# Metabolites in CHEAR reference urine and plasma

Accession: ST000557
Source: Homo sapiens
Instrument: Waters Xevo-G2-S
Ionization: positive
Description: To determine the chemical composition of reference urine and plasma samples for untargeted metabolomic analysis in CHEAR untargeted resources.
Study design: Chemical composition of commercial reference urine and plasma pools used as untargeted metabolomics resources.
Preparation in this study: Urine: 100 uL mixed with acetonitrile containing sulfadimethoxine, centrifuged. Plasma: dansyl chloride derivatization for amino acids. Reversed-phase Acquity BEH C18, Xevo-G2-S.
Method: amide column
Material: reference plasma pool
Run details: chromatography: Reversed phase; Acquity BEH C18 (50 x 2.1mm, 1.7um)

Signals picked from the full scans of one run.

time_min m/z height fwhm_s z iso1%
1.02 433.290 6.5e2 10 - -
1.02 556.284 6.4e2 26 - -
1.02 679.445 6.3e2 16 - -
1.02 458.359 6.2e2 11 - -
1.02 502.400 6.2e2 7 - -
1.02 635.411 5.0e2 17 - -
1.02 699.444 4.3e2 4 - -
1.02 105.112 4.2e2 8 - -
1.02 332.331 4.1e2 6 - -
1.02 560.424 4.1e2 5 - -
1.02 529.375 3.2e2 7 - -
1.03 679.509 1.0e3 5 - -
1.03 854.583 6.5e2 22 - -
1.03 636.463 6.1e2 6 - -
1.03 728.585 4.8e2 16 - -
1.03 514.384 4.7e2 7 - -
1.03 664.439 4.7e2 13 - -
1.03 521.334 4.5e2 15 - -
1.03 684.572 4.0e2 6 - -
1.03 736.503 3.6e2 14 - -
1.03 692.475 3.1e2 9 - -
1.05 580.399 8.2e2 5 - -
1.05 810.563 7.3e2 5 - -
1.05 524.382 6.7e2 9 - -
1.05 824.230 6.7e2 32 - -
1.05 548.326 5.9e2 10 - -
1.05 592.361 5.6e2 6 - -
1.05 355.098 5.3e2 11 - -
1.05 336.220 4.9e2 11 - -
1.05 646.462 4.1e2 25 - -
1.05 531.383 2.9e2 8 - -
1.07 567.313 5.4e2 23 - -
1.07 440.306 4.1e2 8 - -
1.07 307.224 3.1e2 10 - -
1.08 659.013 1.4e3 7 - -
1.08 657.069 1.0e3 7 - -
1.08 772.155 8.1e2 23 - -
1.08 558.453 7.1e2 12 - -
1.08 827.230 6.5e2 34 - -
1.08 415.304 6.4e2 18 - -
1.08 604.429 5.6e2 6 - -
1.08 558.394 5.3e2 8 - -
1.08 708.506 2.7e2 10 - -
1.08 446.270 2.6e2 6 - -
1.10 611.351 1.2e3 21 - -
1.10 654.988 1.0e3 13 - -
1.10 472.296 8.3e2 8 - -
1.10 823.259 7.1e2 19 - -
1.10 559.458 5.1e2 9 - -
1.10 656.392 4.7e2 9 - -
1.10 475.091 3.6e2 6 - -
1.10 528.415 2.6e2 8 - -
1.12 524.354 1.6e3 24 1 49
1.12 715.120 1.2e3 19 - -
1.12 321.178 1.0e3 7 - -
1.12 472.100 1.0e3 9 - -
1.12 723.526 9.8e2 9 - -
1.12 823.185 9.6e2 14 1 51
1.12 770.194 6.6e2 9 - -
1.12 591.408 5.7e2 13 - -
1.12 827.199 5.3e2 21 - -
1.12 639.404 5.2e2 6 - -
1.12 716.111 5.1e2 14 - -
1.12 551.366 5.0e2 11 - -
1.12 449.352 4.2e2 8 - -
1.12 472.373 4.1e2 12 - -
1.12 523.386 4.0e2 11 - -
1.12 330.949 3.9e2 7 - -
1.12 737.561 3.4e2 10 - -
1.12 400.332 2.9e2 8 - -
1.14 655.363 1.0e3 28 - -
1.14 635.433 9.2e2 22 - -
1.14 500.400 7.9e2 6 - -
1.14 167.154 7.5e2 6 - -
1.14 474.105 6.4e2 18 - -
1.14 392.163 6.2e2 9 - -
1.14 514.422 6.1e2 4 - -
1.14 770.207 5.9e2 10 - -
1.14 414.323 5.8e2 9 - -
1.14 701.045 5.7e2 14 - -
1.14 664.479 5.5e2 23 - -
1.14 610.617 4.2e2 6 - -
1.14 724.510 3.7e2 8 - -
1.14 618.462 3.5e2 8 - -
1.15 771.173 1.6e3 11 - -
1.15 656.060 1.4e3 9 - -
1.15 811.139 1.3e3 6 - -
1.15 432.310 1.2e3 9 1 38
1.15 473.085 1.2e3 11 - -
1.15 425.309 1.0e3 11 - -
1.15 716.083 8.0e2 8 - -
1.15 592.349 7.6e2 17 - -
1.15 811.103 5.8e2 12 - -
1.15 472.131 5.2e2 14 - -
1.15 147.931 4.8e2 10 - -
1.15 640.407 4.7e2 5 - -
1.15 503.386 4.6e2 12 - -
1.15 564.372 4.3e2 9 - -
1.15 426.360 3.7e2 11 - -
1.15 597.315 3.5e2 6 - -
